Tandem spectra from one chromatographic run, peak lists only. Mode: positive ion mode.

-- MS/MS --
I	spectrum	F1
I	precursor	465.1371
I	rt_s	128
m/z          Rel. Int.
=========================
134.9765     5
193.0514     7
237.1576     4
239.0930     10
249.0360     4
259.1104     5
277.1949     4
292.9976     5
313.9652     4
319.1430     4
350.1331     4
371.1642     8
377.0824     5
453.2777     4
456.2567     5
462.2130     5
463.0551     5
465.1370     100

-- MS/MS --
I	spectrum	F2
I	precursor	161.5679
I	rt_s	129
m/z          Rel. Int.
=========================
100.9936     10
105.0713     6
113.0386     11
117.0380     15
119.0026     11
119.9743     8
120.0825     7
126.0446     100
132.0672     9
135.0490     8
139.0528     85
143.0008     9
145.0173     29
146.0205     7
147.0490     6
148.0565     52
148.1498     9
149.0591     8

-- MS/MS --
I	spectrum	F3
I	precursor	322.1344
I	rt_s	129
m/z          Rel. Int.
=========================
261.1306     3
262.1336     5
319.1389     4
320.1396     100
322.1354     12

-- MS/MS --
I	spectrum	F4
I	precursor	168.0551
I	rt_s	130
m/z          Rel. Int.
=========================
113.0617     1
114.9715     1
126.0213     1
126.0450     11
133.0158     2
135.0514     3
138.0355     1
139.0530     15
141.0498     1
145.0211     1
146.0408     4
147.0379     2
148.0575     5
155.0455     3
159.0337     1
160.9854     1
163.0284     1
168.0546     100

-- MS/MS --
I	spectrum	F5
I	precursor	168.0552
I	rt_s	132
m/z          Rel. Int.
=========================
84.9608      2
95.0901      2
98.9538      2
100.9931     3
117.0384     2
118.9663     1
126.0437     10
133.0375     1
135.0500     4
139.0533     25
139.9839     2
140.0276     2
145.0181     4
146.0421     8
148.0586     3
150.0602     2
151.0275     1
168.0549     100

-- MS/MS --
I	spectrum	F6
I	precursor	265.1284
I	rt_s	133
m/z          Rel. Int.
=========================
99.0449      9
116.0202     10
120.0827     100
121.0834     10
121.1052     12
128.0631     9
133.0704     11
146.0946     11
163.0543     11
195.0806     13
206.9403     9
214.0422     13
218.0531     10
221.0671     11
223.0226     12
232.1110     12
247.1139     14
263.1419     10

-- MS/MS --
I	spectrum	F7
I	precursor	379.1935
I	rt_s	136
m/z          Rel. Int.
=========================
136.0594     3
185.0777     3
242.1158     3
248.1341     4
252.9250     3
255.9576     4
279.1155     4
303.1451     4
324.2224     3
325.1211     4
342.1392     3
361.1561     9
362.1513     7
365.7840     3
377.0996     6
377.1427     25
377.2094     5
379.1920     100

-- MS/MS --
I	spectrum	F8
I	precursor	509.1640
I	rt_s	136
m/z          Rel. Int.
=========================
89.0587      4
117.0912     4
133.0863     4
195.1138     7
198.0826     5
219.0948     7
251.1055     4
269.0890     5
293.0938     5
327.1962     9
349.1793     9
350.2008     4
354.1666     4
393.2143     4
406.1085     6
420.1531     5
507.1848     7
509.1671     100

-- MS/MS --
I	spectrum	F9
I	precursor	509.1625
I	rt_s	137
m/z          Rel. Int.
=========================
133.0862     5
168.0826     5
195.0542     5
205.0778     5
207.0069     5
232.1732     5
237.0766     6
237.1165     5
265.0994     5
273.1241     7
349.1838     11
364.6951     5
427.1529     6
467.2179     7
492.2119     5
506.4221     6
507.2178     5
509.1604     100

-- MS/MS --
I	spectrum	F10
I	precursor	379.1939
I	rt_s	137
m/z          Rel. Int.
=========================
109.0275     7
177.9751     7
178.0883     8
212.1034     7
229.0887     8
249.0593     10
257.1060     9
266.0482     10
297.1386     7
298.1284     9
315.0832     7
319.1417     9
319.1586     11
347.7966     10
361.1469     39
377.1430     45
377.1960     21
379.1958     100

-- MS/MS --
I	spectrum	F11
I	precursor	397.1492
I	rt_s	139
m/z          Rel. Int.
=========================
137.0623     11
176.0846     10
202.1037     10
203.0693     50
204.0799     28
215.0694     8
217.0928     18
228.9176     9
229.0863     11
233.0793     38
247.0952     17
271.0970     24
287.0936     16
301.1122     14
302.1103     12
317.1005     16
379.1356     10
397.1517     100

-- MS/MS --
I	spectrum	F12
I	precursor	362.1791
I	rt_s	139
m/z          Rel. Int.
=========================
86.0989      7
144.0766     7
168.0879     10
214.0679     7
215.1343     7
243.0529     7
243.1370     8
250.1183     8
255.1427     10
256.1336     7
259.9681     7
262.0525     8
298.2058     7
301.1082     7
337.1918     8
346.1862     7
360.1456     7
362.1799     100

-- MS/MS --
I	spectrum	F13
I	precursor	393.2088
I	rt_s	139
m/z          Rel. Int.
=========================
129.0554     10
146.0559     10
161.1044     11
172.8342     10
191.1205     9
201.1426     11
203.0717     10
204.0817     10
232.0959     10
233.0815     30
261.0283     16
275.1176     10
287.0853     10
288.1465     11
309.0786     10
386.1832     10
391.2007     17
393.2134     100

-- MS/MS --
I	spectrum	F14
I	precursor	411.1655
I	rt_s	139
m/z          Rel. Int.
=========================
176.0850     7
203.0712     17
205.0873     5
215.0692     7
217.0869     17
218.0912     16
233.0822     9
247.0965     55
248.0967     4
251.0881     4
259.0948     8
277.1070     9
289.1064     5
349.1315     11
367.1404     44
368.1407     10
409.2022     17
411.1640     100

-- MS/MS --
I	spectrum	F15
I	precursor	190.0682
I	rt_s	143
m/z          Rel. Int.
=========================
117.0400     4
126.0451     14
134.0980     2
139.0528     11
139.1695     2
146.0214     2
148.0573     10
152.0562     2
161.0663     43
163.0264     3
168.0555     7
169.0417     2
179.0011     2
190.0686     100

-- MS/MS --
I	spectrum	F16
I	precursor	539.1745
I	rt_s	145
m/z          Rel. Int.
=========================
187.0324     2
187.1128     3
214.0620     3
214.1567     3
261.9906     2
263.0848     4
304.9672     3
310.1125     3
419.2271     15
419.2823     2
437.2383     3
438.2348     4
461.5150     2
472.2232     2
536.3139     3
537.1755     6
537.2041     5
539.1728     100

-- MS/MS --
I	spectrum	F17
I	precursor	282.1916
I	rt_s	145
m/z          Rel. Int.
=========================
89.0615      61
121.1066     12
133.0889     55
136.0069     9
166.0716     8
177.1177     20
178.1015     10
179.0805     13
211.9903     11
235.0325     13
237.1331     10
251.1241     8
258.0790     10
259.0203     9
265.1678     31
269.1098     9
272.1191     13
282.1928     100

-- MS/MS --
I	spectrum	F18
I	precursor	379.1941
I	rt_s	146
m/z          Rel. Int.
=========================
136.0779     5
189.0942     3
301.1279     3
319.1338     14
347.1732     6
360.1555     3
377.1405     100
379.1956     45

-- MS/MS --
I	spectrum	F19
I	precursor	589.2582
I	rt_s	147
m/z          Rel. Int.
=========================
130.0716     8
191.1203     7
207.0943     8
229.1569     7
286.1923     6
305.1543     9
323.0783     9
331.1763     7
366.1028     9
371.2271     8
419.2169     10
432.1350     10
437.2426     6
439.1645     7
481.2566     14
586.2359     11
587.2281     8
589.2590     100

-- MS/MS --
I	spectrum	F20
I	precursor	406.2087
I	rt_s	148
m/z          Rel. Int.
=========================
175.0931     18
217.1073     12
218.0840     12
225.1239     12
241.0314     13
244.1111     11
250.1279     13
259.1376     14
264.0903     12
270.1400     13
305.1349     11
307.1978     12
319.1421     20
346.1906     15
395.1520     11
404.1134     24
404.1700     11
406.2057     100

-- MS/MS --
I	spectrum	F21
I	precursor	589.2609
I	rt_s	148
m/z          Rel. Int.
=========================
79.0573      12
233.0762     12
263.1414     12
279.1466     13
287.1487     17
349.1897     17
423.0871     13
437.2322     16
439.1681     16
448.2775     16
481.2627     17
499.1945     26
505.2602     14
527.2151     13
571.2377     14
586.2180     15
587.0449     18
589.2556     100

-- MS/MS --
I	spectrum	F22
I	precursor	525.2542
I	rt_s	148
m/z          Rel. Int.
=========================
119.0499     11
161.1362     11
173.0613     11
248.0355     11
261.1227     14
263.1350     12
271.1404     12
320.1709     11
367.1313     13
393.2172     36
405.0807     17
433.9073     10
437.2407     25
507.2258     15
508.2383     16
523.1886     11
523.2390     20
525.2596     100

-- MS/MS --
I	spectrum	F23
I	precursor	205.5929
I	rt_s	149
m/z          Rel. Int.
=========================
100.9916     5
126.0457     9
131.0252     4
139.0531     37
145.0166     29
148.0383     4
148.0576     11
159.0310     4
160.0563     4
161.0660     84
163.0284     33
171.0285     7
174.0733     13
181.0370     11
183.0777     100
184.0743     4
189.0416     24
193.0729     4

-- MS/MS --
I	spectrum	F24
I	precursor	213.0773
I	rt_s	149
m/z          Rel. Int.
=========================
125.0301     8
134.0882     10
138.0317     12
142.8143     9
142.9528     8
146.0439     20
147.0391     57
148.0368     15
160.0468     13
168.0429     8
179.0006     18
181.0586     9
182.0668     19
191.0675     16
195.0978     8
204.0722     8
205.0126     21
213.0780     100

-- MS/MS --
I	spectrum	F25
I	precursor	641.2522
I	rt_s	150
m/z          Rel. Int.
=========================
89.0602      19
133.0868     26
156.0125     12
177.1132     10
271.0318     13
371.2275     100
372.2315     19

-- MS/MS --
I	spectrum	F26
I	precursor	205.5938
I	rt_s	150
m/z          Rel. Int.
=========================
89.0583      4
100.9893     5
126.0451     8
139.0533     40
145.0180     22
161.0655     70
162.0665     4
163.0022     3
163.0286     27
183.0786     100
184.0895     4
185.0768     4
187.0275     4
189.0431     15

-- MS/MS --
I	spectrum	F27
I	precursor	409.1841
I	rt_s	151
m/z          Rel. Int.
=========================
349.1837     12
407.1893     100
409.1891     8

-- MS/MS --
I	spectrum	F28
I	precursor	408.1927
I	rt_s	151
m/z          Rel. Int.
=========================
349.1838     54
350.1875     9
408.1928     100

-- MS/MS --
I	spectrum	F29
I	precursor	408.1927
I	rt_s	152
m/z          Rel. Int.
=========================
349.1836     52
350.1872     8
408.1929     100

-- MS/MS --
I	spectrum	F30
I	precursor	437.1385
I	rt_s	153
m/z          Rel. Int.
=========================
173.0283     2
173.8692     2
177.0462     4
189.0449     2
204.0618     2
207.0531     3
233.0707     4
247.0886     4
251.0826     2
265.1005     2
277.0912     2
315.8311     2
325.1564     2
364.1661     2
379.1227     10
434.2000     3
435.2188     9
437.1373     100

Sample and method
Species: Homo sapiens
Acquired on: maXis
Study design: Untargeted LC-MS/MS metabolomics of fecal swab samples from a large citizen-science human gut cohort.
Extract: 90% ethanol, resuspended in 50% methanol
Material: feces
Dataset: AmericanGut3K dataset
